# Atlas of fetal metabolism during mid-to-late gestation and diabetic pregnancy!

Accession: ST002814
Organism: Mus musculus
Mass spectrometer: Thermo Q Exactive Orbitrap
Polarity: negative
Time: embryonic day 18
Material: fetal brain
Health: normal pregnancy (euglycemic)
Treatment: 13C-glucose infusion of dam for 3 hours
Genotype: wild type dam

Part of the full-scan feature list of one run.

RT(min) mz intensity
21.01 96.9587 1.5e4
21.01 354.9031 1.4e4
21.01 174.9733 1.0e4
21.08 182.9908 7.7e4
21.08 184.9881 2.7e4
21.08 372.8756 2.5e4
21.13 182.8985 7.5e4
21.13 251.9466 3.5e4
21.13 268.9199 1.6e4
21.13 123.9451 1.4e4
21.19 182.9374 7.3e4
21.19 492.8599 1.1e4
21.25 154.9709 5.0e4
21.31 272.9291 1.1e4
21.36 154.9585 7.4e4
21.36 198.9485 2.2e4
21.36 76.9900 1.5e4
21.42 212.9495 2.5e4
21.42 194.9635 2.0e4
21.42 152.9259 1.1e4
21.48 152.9822 3.3e4
21.48 276.9254 2.3e4
21.54 208.9528 1.1e4
21.60 292.9158 2.4e4
21.60 232.9364 1.5e4
21.60 290.9271 1.0e4
21.65 74.9924 7.1e4
21.65 168.9599 5.9e4
21.65 258.9473 1.2e4
21.71 183.0295 7.8e4
21.71 185.0278 2.6e4
21.71 184.8959 1.4e4
21.77 348.8605 1.9e4
21.77 372.9139 1.4e4
21.83 232.9488 2.9e4
21.83 388.8533 1.9e4
21.89 183.0277 7.3e4
21.94 243.9799 3.0e4
21.94 272.9159 1.9e4
22.01 268.0707 2.8e4
22.01 152.9699 1.2e4
22.01 129.0373 1.2e4
22.12 113.0342 1.3e4
22.18 228.9269 1.9e4
22.18 182.9442 1.3e4
22.18 370.8420 1.1e4
22.23 182.9877 5.8e4
22.23 192.9748 1.9e4
22.23 350.8938 1.4e4
22.23 245.9769 1.2e4
22.29 182.9358 7.6e4
22.29 288.0698 1.4e4
22.35 121.0393 1.9e4
22.35 216.9148 1.3e4
22.35 107.0237 1.1e4
22.40 184.9860 2.6e4
22.52 132.9830 2.3e4
22.52 172.9755 1.8e4
22.58 134.9597 6.8e4
22.58 114.9502 6.0e4
22.58 176.9348 3.5e4
22.58 190.9177 2.9e4
22.58 112.9346 2.2e4
22.58 174.9401 1.5e4
22.58 114.0183 1.2e4
22.58 240.0218 1.1e4
22.58 75.9932 1.1e4
22.58 266.0376 1.1e4
22.64 140.9642 1.4e5
22.64 148.9606 4.5e4
22.64 280.9050 3.3e4
22.64 256.8901 3.3e4
22.64 188.9534 3.0e4
22.64 214.9329 2.4e4
22.64 158.9748 2.4e4
22.64 133.0170 1.8e4
22.64 168.9476 1.4e4
22.70 222.9142 1.3e5
22.70 180.9570 9.0e4
22.70 246.9292 6.4e4
22.70 109.0393 3.5e4
22.70 125.0343 2.5e4
22.70 83.0237 2.4e4
22.70 136.0502 2.4e4
22.70 150.9367 1.9e4
22.70 206.9365 1.8e4
22.70 312.9013 1.8e4
22.70 148.0503 1.7e4
22.70 122.0346 1.7e4
22.70 284.0481 1.5e4
22.70 322.8614 1.4e4
22.70 134.0346 1.3e4
22.70 166.0606 1.3e4
22.70 238.9479 1.2e4
22.70 97.0393 1.2e4
22.70 346.8760 1.1e4
22.70 124.0502 1.0e4
22.70 140.0452 1.0e4
22.70 344.8518 1.0e4
22.75 106.0397 5.8e4
22.75 162.9591 3.7e4
22.75 328.8782 2.5e4
22.75 305.9938 1.9e4
22.75 132.0554 1.6e4
22.75 290.0163 1.2e4
22.75 110.0346 1.1e4
22.75 327.9842 1.1e4
22.75 163.0607 1.1e4
22.75 82.0284 1.1e4
22.81 294.9029 2.9e4
22.81 184.9516 2.3e4
22.81 94.9686 2.0e4
22.81 316.0440 1.5e4
22.86 194.9048 1.9e5
22.86 314.8854 1.1e5
22.86 339.1990 5.0e4
22.86 332.8956 4.9e4
22.86 312.0105 4.1e4
22.86 272.0182 3.0e4
22.86 195.9048 2.7e4
22.86 276.1962 2.6e4
22.86 272.8827 2.5e4
22.86 117.9273 2.5e4
22.86 264.1599 2.1e4
22.86 377.9822 1.7e4
22.86 253.1439 1.7e4
22.86 274.1809 1.6e4
22.86 257.2389 1.4e4
22.86 520.8081 1.2e4
22.86 285.2703 1.1e4
22.86 234.1492 1.0e4
22.92 297.1523 1.0e5
22.92 235.1206 9.8e4
22.92 292.1914 6.2e4
22.92 392.8626 6.1e4
22.92 134.9717 4.6e4
22.92 221.1538 4.1e4
22.92 95.0041 2.9e4
22.92 490.8729 2.8e4
22.92 492.8708 2.1e4
22.92 148.9512 1.8e4
22.92 436.8258 1.7e4
22.92 235.1330 1.7e4
22.92 155.9457 1.6e4
22.92 420.8533 1.3e4
22.92 496.8362 1.3e4
22.92 525.9723 1.3e4
22.92 526.8467 1.2e4
22.92 173.0173 1.1e4
22.92 172.9816 1.0e4
22.97 154.9460 1.4e5
22.97 174.9535 7.2e4
22.97 265.1474 4.7e4
22.97 414.8443 4.5e4
22.97 194.9390 4.0e4
22.97 485.1327 2.7e4
22.97 233.9234 2.1e4
22.97 388.8910 1.9e4
22.97 278.1866 1.7e4
22.97 156.9538 1.6e4
22.97 498.8269 1.6e4
22.97 488.8763 1.5e4
22.97 94.9759 1.5e4
22.97 299.2584 1.4e4
22.97 305.2149 1.4e4
22.97 471.1170 1.3e4
22.97 311.2949 1.0e4
22.97 432.8977 1.0e4
23.02 232.9239 1.3e5
23.02 173.9564 1.1e5
23.02 182.9875 8.6e4
23.02 235.9528 5.2e4
23.02 189.1306 4.9e4
23.02 290.0286 4.8e4
23.02 182.9305 4.4e4
23.02 484.8784 3.0e4
23.02 499.1484 2.9e4
23.02 94.9689 2.7e4
23.02 277.1838 2.4e4
23.02 291.1996 2.2e4
23.02 247.1810 2.0e4
23.02 182.9457 1.8e4
23.02 226.1804 1.6e4
23.02 207.1381 1.5e4
23.02 234.9207 1.4e4
23.02 236.1649 1.4e4
23.02 195.1017 1.4e4
23.02 248.1650 1.2e4
23.08 235.1808 8.7e4
23.08 208.9336 4.1e4
23.08 205.1587 3.8e4
23.08 310.9016 3.2e4
23.08 207.0111 2.2e4
23.08 96.9834 2.2e4
23.08 133.0643 2.1e4
23.08 160.0755 2.0e4
23.08 210.9307 2.0e4
23.08 292.8908 1.4e4
23.08 313.9303 1.4e4
23.08 361.2592 1.3e4
23.08 286.9114 1.1e4
23.13 248.9726 4.5e4
23.13 105.9345 2.9e4
23.13 123.9007 2.5e4
23.13 158.9104 2.4e4
23.13 160.9102 2.2e4
23.13 167.1178 2.0e4
23.13 233.1903 1.9e4
23.13 163.1114 1.8e4
23.13 510.8747 1.4e4
23.13 329.2875 1.3e4
23.13 219.2103 1.2e4
23.13 174.9459 1.2e4
23.13 107.9328 1.1e4
23.13 219.1398 1.1e4
23.13 167.0812 1.0e4
23.13 175.0237 1.0e4
23.19 182.8986 9.5e4
23.19 191.0186 7.1e4
23.19 184.8950 2.6e4
23.19 337.8974 2.4e4
23.19 94.9552 2.3e4
23.19 185.0285 2.3e4
23.19 209.0291 1.7e4
23.19 165.9975 1.2e4
23.19 126.9036 1.1e4
23.19 160.0238 1.0e4
23.25 411.0888 8.6e4
23.25 343.0626 5.1e4
23.25 120.0441 3.1e4
23.25 436.8564 1.4e4
23.25 588.8520 1.3e4
23.31 182.9907 1.1e5
23.31 306.0758 1.9e4
23.31 127.9468 1.7e4
23.31 184.9287 1.5e4
23.31 186.5169 1.2e4
23.31 166.1112 1.1e4
23.37 183.0300 8.8e4
23.37 174.0395 1.2e4
23.37 320.0614 1.0e4
23.37 213.0659 1.0e4
23.43 182.9548 8.5e4
23.43 182.9820 1.7e4
23.43 166.0776 1.6e4
23.49 336.8977 9.3e4
23.49 184.9514 2.7e4
23.49 458.8380 1.2e4
23.49 376.8900 1.1e4
23.55 182.9964 2.8e4
23.55 116.9330 2.1e4
23.55 145.0605 1.0e4
23.61 114.9349 4.1e4
23.61 357.8832 1.0e4
23.67 182.8964 1.0e5
23.67 184.9878 3.8e4
23.67 184.8925 3.3e4
23.67 94.9892 2.9e4
23.67 94.9543 2.7e4
23.67 186.9324 2.0e4
23.67 414.8746 1.7e4
23.73 335.9013 2.6e4
23.79 396.0247 3.3e4
23.79 94.9696 2.9e4
23.85 183.0275 1.1e5
23.85 185.0262 3.7e4
23.85 124.0059 3.0e4
23.85 95.0033 2.7e4
23.85 182.9276 2.7e4
23.91 182.9338 9.3e4
23.91 182.9548 8.5e4
23.91 184.9305 3.0e4
23.91 166.0284 1.8e4
23.91 338.8943 1.3e4
23.97 184.9370 5.2e4
23.97 139.9367 3.0e4
23.97 166.0765 2.2e4
23.97 167.0525 1.7e4
23.97 165.9979 1.4e4
23.97 140.0105 1.3e4
23.97 374.0429 1.2e4
23.97 458.8817 1.0e4
24.03 439.8746 1.4e4
24.03 480.8635 1.2e4
24.09 182.8990 8.0e4
24.09 182.9789 2.4e4
24.09 379.9082 2.3e4
24.09 562.8551 1.0e4
24.15 291.1993 1.3e4
24.22 182.9561 7.9e4
24.22 166.0603 1.4e4
24.22 169.0858 1.3e4
24.22 469.0113 1.0e4
24.28 398.0200 1.5e4
24.34 182.9367 1.0e5
24.34 182.9873 9.0e4
24.34 184.9332 3.3e4
24.34 166.0308 1.9e4
24.34 94.9823 1.7e4
24.34 167.0524 1.6e4
24.34 483.8815 1.2e4
24.40 184.9519 2.8e4
24.40 184.9855 1.9e4
24.40 424.9116 1.2e4
24.45 79.9556 2.2e4
24.45 241.0712 1.2e4
24.52 440.8711 2.9e4
24.52 518.8480 1.4e4
24.52 381.9042 1.1e4
24.58 182.9455 2.4e4
24.64 182.9412 2.0e4
24.64 228.1246 1.3e4
24.64 251.1646 1.1e4
24.70 380.9047 4.5e4
24.76 183.0270 1.0e5
24.76 167.0523 1.5e4
24.76 166.0605 1.4e4
24.82 94.9915 4.7e4
24.82 301.9309 1.9e4
24.88 302.9273 3.0e4
24.88 94.9693 1.7e4
24.88 169.0855 1.2e4
24.94 166.0451 1.5e4
24.94 167.0524 1.5e4
25.12 221.1173 1.0e4
25.18 166.0766 2.4e4
25.24 182.9339 6.9e4
25.24 184.9299 2.0e4
25.24 125.0594 1.1e4
25.30 94.9760 1.1e4
25.36 182.9296 2.9e4
25.36 94.9823 1.2e4
25.42 94.9694 2.1e4
25.49 184.8945 3.2e4
25.49 182.9799 2.1e4
25.54 182.9908 9.8e4
25.54 94.9915 4.0e4
25.54 184.9881 3.4e4
25.54 185.0286 2.2e4
25.54 166.1113 1.5e4
25.54 95.0044 1.4e4
25.60 166.0601 1.6e4
25.60 109.0029 1.0e4
25.66 471.0082 1.0e4
25.84 183.0261 4.6e4
25.84 165.9973 2.2e4
25.84 166.0448 1.6e4
25.84 169.0855 1.3e4
25.91 166.0603 1.8e4
25.96 167.0525 1.9e4
26.02 182.8985 1.0e5
26.02 94.9915 3.1e4
26.02 184.9517 2.7e4
26.08 166.0303 2.2e4
26.08 166.0778 1.7e4
26.14 166.0603 1.7e4
26.21 183.0289 1.1e5
26.21 182.9965 2.9e4
26.21 166.1094 2.7e4
26.32 182.9423 1.6e4
26.38 167.0524 1.7e4
26.44 194.9048 1.6e4
26.56 182.9875 7.6e4
26.56 184.9523 2.7e4
26.62 166.0601 1.7e4
26.68 182.9558 9.0e4
26.73 182.9800 2.5e4
26.73 166.0455 1.7e4
26.80 182.8967 8.8e4
26.85 182.9988 2.5e4
26.85 167.0523 1.9e4
26.85 94.9696 1.3e4
26.91 184.9668 6.5e4
26.91 166.0648 1.9e4
27.08 183.0294 1.2e5
27.08 165.9978 1.8e4
27.14 106.0396 1.1e4
27.20 94.9915 2.1e4
27.26 184.9893 2.4e4
27.31 167.0525 2.0e4
27.43 182.8985 9.7e4
27.66 116.9271 8.0e4
27.66 184.9867 3.1e4
27.66 166.0759 2.5e4
